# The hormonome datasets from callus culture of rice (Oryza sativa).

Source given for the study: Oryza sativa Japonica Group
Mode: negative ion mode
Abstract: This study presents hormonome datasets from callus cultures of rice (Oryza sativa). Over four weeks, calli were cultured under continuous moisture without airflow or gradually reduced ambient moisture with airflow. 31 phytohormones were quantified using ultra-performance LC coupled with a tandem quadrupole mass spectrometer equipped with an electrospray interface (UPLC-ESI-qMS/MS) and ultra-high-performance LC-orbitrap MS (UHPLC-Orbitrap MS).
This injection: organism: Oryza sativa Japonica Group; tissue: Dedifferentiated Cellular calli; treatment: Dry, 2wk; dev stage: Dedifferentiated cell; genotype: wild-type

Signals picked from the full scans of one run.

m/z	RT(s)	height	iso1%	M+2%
179.002	588	2.0e3	-	-
174.078	589	2.0e3	-	-
179.046	590	2.4e3	-	-
174.078	591	1.2e3	-	-
174.122	592	4.6e3	-	-
174.093	592	7.8e2	-	-
174.096	595	1.5e3	-	-
179.056	595	6.5e3	-	-
179.014	595	1.2e4	-	-
178.978	595	1.1e4	-	-
174.095	596	1.2e3	-	-
174.049	599	1.4e3	-	-
174.049	603	1.3e3	-	-
179.035	603	1.2e5	-	-
174.078	604	1.0e3	-	-
174.102	605	1.4e3	-	-
179.048	607	8.3e4	-	-
174.102	608	1.3e3	-	-
179.010	610	7.6e3	-	-
179.002	612	1.0e5	-	-
174.068	612	4.1e3	-	-
174.093	613	7.3e2	-	-
179.119	616	1.0e5	-	-
174.096	618	1.9e3	-	-
178.994	622	3.6e3	-	-
174.078	623	1.2e3	-	-
174.122	623	4.0e3	-	-
179.072	625	3.1e4	-	-
179.108	626	4.6e3	-	-
179.030	630	6.9e2	-	-
174.020	631	1.9e3	-	-
174.049	632	1.5e3	-	-
179.088	635	3.9e5	-	-
174.085	638	4.6e5	-	-
179.002	638	9.7e2	-	-
174.095	640	2.3e3	-	-
174.056	643	3.2e4	-	-
179.119	647	1.6e3	-	-
178.978	648	7.9e3	-	-
179.014	648	7.6e3	-	-
174.078	649	2.4e3	-	-
179.046	651	2.0e3	-	-
179.030	651	6.2e2	-	-
179.002	654	1.0e3	-	-
174.049	656	1.8e3	-	-
179.071	660	3.5e5	-	-
174.110	660	2.1e3	-	-
179.061	661	1.2e3	-	-
174.122	662	1.4e4	-	-
179.063	663	2.1e3	-	-
178.999	664	4.2e3	-	-
174.096	664	5.6e2	-	-
179.014	665	1.1e4	-	-
179.119	665	2.2e3	-	-
179.046	666	2.6e3	-	-
178.978	668	1.3e4	-	-
179.082	668	2.0e3	-	-
174.078	669	1.7e4	-	-
179.071	672	3.2e5	-	-
179.087	674	1.1e3	-	-
179.082	674	2.2e3	-	-
174.049	676	1.6e3	-	-
174.122	678	1.4e4	-	-
174.041	681	2.8e3	-	-
179.035	683	5.9e5	-	-
179.044	684	2.9e3	-	-
179.056	685	5.8e3	-	-
179.045	685	2.7e3	-	-
174.049	686	1.4e3	-	-
269.103	692	7.8e4	-	-
263.112	692	8.5e4	-	-
269.049	696	1.8e3	-	-
263.041	696	1.3e3	-	-
263.129	697	3.6e3	-	-
263.069	700	3.8e3	-	-
269.060	700	1.1e3	-	-
263.125	701	6.0e3	-	-
263.041	701	1.3e3	-	-
269.249	701	1.6e3	-	-
269.158	701	1.5e3	-	-
263.095	702	9.2e3	-	-
269.115	703	4.7e3	-	-
269.249	707	1.2e3	-	-
263.130	707	2.1e3	-	-
263.150	709	2.6e5	-	-
269.158	710	1.8e3	-	-
263.165	711	2.3e3	-	-
269.150	716	1.1e4	-	-
263.125	719	1.7e4	-	-
269.151	719	7.6e3	-	-
269.139	721	8.5e5	-	-
263.041	723	2.0e3	-	-
269.067	724	4.5e4	-	-
263.177	725	1.6e3	-	-
269.094	726	1.1e4	-	-
269.115	726	3.8e3	-	-
263.129	728	5.8e4	-	-
269.195	728	4.1e3	-	-
269.079	728	2.0e3	-	-
263.140	729	1.5e4	-	-
263.077	730	1.2e4	-	-
263.093	730	1.7e4	-	-
269.103	731	1.9e5	-	-
263.056	732	3.9e3	-	-
263.041	733	1.8e3	-	-
269.060	733	2.3e3	-	-
262.976	734	1.4e3	-	-
269.249	734	1.3e3	-	-
263.069	735	1.9e3	-	-
269.155	735	8.5e2	-	-
263.150	738	9.2e6	-	-
269.005	740	1.0e3	-	-
263.169	740	2.0e4	-	-
269.093	743	5.7e4	-	-
269.159	745	9.1e3	-	-
269.045	746	3.7e3	-	-
263.104	746	2.5e4	-	-
263.056	749	4.2e3	-	-
263.177	749	1.2e3	-	-
263.140	749	3.4e3	-	-
269.150	749	1.9e4	-	-
263.085	750	1.2e3	-	-
263.041	750	2.2e3	-	-
263.092	756	2.9e4	-	-
269.088	756	1.1e4	-	-
263.165	757	1.3e3	-	-
269.069	757	5.3e3	-	-
263.176	758	1.9e3	-	-
269.139	759	3.9e5	-	-
263.069	760	1.3e4	-	-
263.031	760	3.3e3	-	-
269.005	761	1.1e3	-	-
263.176	762	1.9e3	-	-
269.159	762	3.2e3	-	-
269.046	764	1.1e3	-	-
262.976	765	1.2e3	-	-
269.150	766	1.2e4	-	-
263.150	767	1.5e5	-	-
262.976	770	1.4e3	-	-
263.095	772	1.8e4	-	-
263.129	772	3.2e4	-	-
263.104	773	1.1e4	-	-
263.176	773	7.2e3	-	-
263.139	773	5.5e3	-	-
269.176	774	4.7e4	-	-
269.060	776	1.9e4	-	-
269.159	779	3.2e3	-	-
263.150	779	1.9e5	-	-
269.140	780	7.0e5	-	-
269.166	783	6.5e5	-	-
263.077	784	2.0e4	-	-
263.085	785	4.1e3	-	-
269.175	787	5.9e4	-	-
263.129	787	9.5e4	-	-
269.039	788	1.9e3	-	-
262.976	789	1.3e3	-	-
263.025	790	2.3e3	-	-
269.159	791	1.8e3	-	-
269.151	792	5.9e3	-	-
269.155	792	1.6e3	-	-
263.165	796	1.0e3	-	-
268.999	798	3.7e4	-	-
263.140	798	9.0e3	-	-
263.177	799	2.9e3	-	-
269.068	800	7.5e3	-	-
269.123	801	5.9e4	-	-
269.176	802	3.7e4	-	-
263.069	804	3.9e3	-	-
263.056	805	4.5e3	-	-
263.077	807	2.5e4	-	-
263.085	807	4.9e3	-	-
269.249	808	1.1e3	-	-
269.155	808	8.2e2	-	-
269.151	809	3.3e3	-	-
263.112	811	6.8e3	-	-
268.999	812	1.5e4	-	-
269.151	812	4.3e3	-	-
269.081	815	2.4e3	-	-
263.041	816	1.8e3	-	-
269.167	817	1.6e3	-	-
269.176	819	4.1e4	-	-
263.177	820	6.0e3	-	-
263.069	820	5.9e3	-	-
262.988	822	7.6e3	-	-
269.103	825	3.1e6	-	-
263.096	826	2.0e5	-	-
263.140	828	1.1e4	-	-
269.151	828	5.3e3	-	-
269.083	831	7.4e3	-	-
263.104	832	5.2e3	-	-
269.151	833	3.3e3	-	-
263.177	834	1.1e3	-	-
269.067	834	2.1e3	-	-
269.123	835	1.4e4	-	-
263.041	836	1.9e3	-	-
269.158	837	5.3e3	-	-
269.059	837	2.0e3	-	-
263.096	837	1.1e5	-	-
269.151	839	2.1e3	-	-
269.115	839	4.7e3	-	-
269.159	843	1.3e3	-	-
268.999	844	5.5e3	-	-
263.150	845	1.9e5	-	-
269.212	846	6.8e3	-	-
269.083	846	1.3e3	-	-
263.069	847	1.6e3	-	-
269.006	847	1.3e3	-	-
263.086	849	3.4e3	-	-
263.056	851	1.8e3	-	-
263.041	852	2.2e3	-	-
269.091	853	1.3e4	-	-
263.069	854	1.2e3	-	-
269.103	854	2.8e6	-	-
263.177	855	2.6e3	-	-
269.176	856	2.4e5	-	-
263.069	857	1.3e3	-	-
269.068	859	3.4e3	-	-
269.160	859	3.0e3	-	-
263.165	861	1.1e3	-	-
269.005	861	1.3e3	-	-
269.151	864	2.0e3	-	-
263.006	865	1.8e4	-	-
263.113	865	4.4e3	-	-
269.212	867	5.7e3	-	-
263.056	867	2.3e3	-	-
268.999	867	2.1e3	-	-
269.044	870	4.3e3	-	-
209.072	871	1.5e3	-	-
214.156	871	1.8e3	-	-
214.117	876	6.6e5	-	-
214.131	878	2.5e3	-	-
214.181	878	2.0e3	-	-
214.134	880	1.1e4	-	-
214.145	881	1.9e6	-	-
208.940	881	8.6e2	-	-
209.155	883	1.3e3	-	-
214.088	883	3.1e3	-	-
209.056	885	1.9e3	-	-
214.036	891	1.1e3	-	-
209.101	893	1.7e4	-	-
214.081	893	8.8e2	-	-
209.021	894	9.5e2	-	-
209.155	895	2.2e3	-	-
214.109	896	3.7e4	-	-
214.051	897	9.2e2	-	-
214.003	900	1.6e3	-	-
214.072	902	2.3e3	-	-
208.940	902	1.7e3	-	-
214.063	902	2.6e3	-	-
209.082	905	3.8e4	-	-
214.003	907	1.4e3	-	-
209.056	907	1.9e3	-	-
214.117	908	2.5e5	-	-
214.149	910	5.4e5	-	-
214.063	912	1.7e3	-	-
209.119	913	6.5e4	-	-
209.129	915	2.2e3	-	-
214.081	916	1.3e3	-	-
209.094	916	9.3e3	-	-
209.014	919	1.1e3	-	-
214.081	919	1.0e3	-	-
214.063	921	1.7e3	-	-
209.014	924	8.7e2	-	-
214.087	927	3.0e3	-	-
214.036	928	9.8e2	-	-
209.155	930	2.0e3	-	-
214.080	930	1.1e3	-	-
209.101	932	1.4e3	-	-
214.117	932	1.6e4	-	-
214.092	932	3.6e3	-	-
209.057	933	1.5e3	-	-
209.009	935	3.8e3	-	-
214.003	936	1.5e3	-	-
209.005	937	5.7e3	-	-
214.036	939	1.0e3	-	-
214.081	941	1.7e3	-	-
214.072	942	1.6e3	-	-
214.063	945	1.7e3	-	-
209.067	946	1.2e4	-	-
214.080	947	1.2e3	-	-
214.088	948	1.0e3	-	-
214.153	954	1.5e3	-	-
209.101	954	7.1e4	-	-
209.057	957	1.6e3	-	-
214.088	957	1.3e3	-	-
214.080	960	1.2e3	-	-
214.003	964	2.3e3	-	-
214.036	964	1.4e3	-	-
208.985	964	1.6e3	-	-
214.080	965	1.4e3	-	-
209.082	967	2.8e5	-	-
209.101	967	1.6e5	-	-
214.109	967	4.8e3	-	-
214.153	967	1.7e3	-	-
209.155	969	1.6e3	-	-
209.021	969	1.0e3	-	-
214.153	970	1.9e3	-	-
214.072	971	1.2e3	-	-
214.003	972	1.5e3	-	-
209.021	973	1.1e3	-	-
209.013	974	1.2e3	-	-
214.153	975	2.0e3	-	-
214.072	976	1.2e3	-	-
214.063	977	1.5e3	-	-
214.080	977	1.1e3	-	-
214.003	977	1.9e3	-	-
208.940	980	2.0e3	-	-
214.036	981	1.0e3	-	-
214.088	983	1.8e3	-	-
209.155	984	1.4e3	-	-
214.036	985	1.0e3	-	-
209.014	987	1.4e3	-	-
214.145	988	2.4e5	-	-
214.080	989	1.2e3	-	-
214.063	992	1.4e3	-	-
209.021	993	1.3e3	-	-
214.072	993	1.5e3	-	-
214.080	993	1.4e3	-	-
209.014	996	8.8e2	-	-
214.036	996	1.1e3	-	-
214.081	999	1.2e3	-	-
209.101	1000	4.2e3	-	-
209.046	1000	7.1e3	-	-
209.014	1000	1.0e3	-	-
214.153	1004	3.3e3	-	-
214.036	1006	7.7e2	-	-
209.020	1006	8.3e2	-	-
209.057	1007	2.1e3	-	-
214.063	1008	1.1e3	-	-
214.080	1008	1.1e3	-	-
209.014	1009	9.6e2	-	-
214.153	1011	2.3e3	-	-
209.155	1013	1.9e4	-	-
214.063	1016	1.5e3	-	-
208.985	1018	1.7e3	-	-
209.101	1019	1.4e3	-	-
208.940	1019	2.5e3	-	-
333.229	1022	3.1e3	-	-
331.121	1022	7.8e3	-	-
331.203	1022	6.5e3	-	-
331.192	1022	3.0e3	-	-
333.183	1023	9.1e3	-	-
333.100	1025	2.4e3	-	-
333.111	1026	2.6e3	-	-
333.147	1030	1.0e4	-	-
333.111	1031	2.0e3	-	-
331.168	1031	5.7e3	-	-
333.100	1034	1.9e3	-	-
333.255	1036	7.0e3	-	-
333.229	1036	3.8e3	-	-
331.249	1036	2.0e5	-	-
331.104	1038	5.7e3	-	-
333.207	1040	9.0e3	-	-
333.111	1042	3.0e3	-	-
331.219	1042	2.8e4	-	-
331.000	1046	1.6e4	-	-
333.031	1046	7.7e3	-	-
331.214	1047	2.6e5	-	-
333.219	1048	5.6e3	-	-
331.240	1049	8.1e6	-	-
333.245	1050	6.4e4	-	-
333.110	1052	1.5e3	-	-
333.192	1054	7.3e4	-	-
333.137	1054	1.5e4	-	-
331.159	1054	2.2e4	-	-
333.156	1054	1.2e4	-	-
331.193	1055	5.3e3	-	-
331.062	1057	1.1e4	-	-
333.077	1058	1.1e4	-	-
333.099	1058	3.5e3	-	-
333.229	1058	1.9e3	-	-
333.218	1060	1.8e3	-	-
331.223	1060	2.2e4	-	-
331.219	1061	2.7e4	-	-
333.110	1061	2.2e3	-	-
331.256	1062	2.2e4	-	-
333.208	1062	6.3e3	-	-
331.167	1062	1.3e4	-	-
333.219	1063	2.0e3	-	-
331.104	1065	6.6e3	-	-
331.131	1068	3.6e3	-	-
333.229	1068	2.5e3	-	-
331.223	1070	1.1e4	-	-
331.256	1070	1.0e4	-	-
333.100	1072	2.0e3	-	-
331.193	1072	3.8e3	-	-
331.177	1074	1.3e5	-	-
331.213	1076	1.8e5	-	-
333.218	1076	6.2e3	-	-
333.100	1076	2.5e3	-	-
333.077	1078	1.2e4	-	-
331.062	1079	9.4e3	-	-
331.053	1079	3.8e3	-	-
333.168	1080	2.0e6	-	-
333.219	1086	4.1e3	-	-
331.192	1088	7.3e3	-	-
333.101	1088	3.8e3	-	-
331.249	1091	2.0e5	-	-
333.208	1091	5.1e4	-	-
333.022	1095	1.1e3	-	-
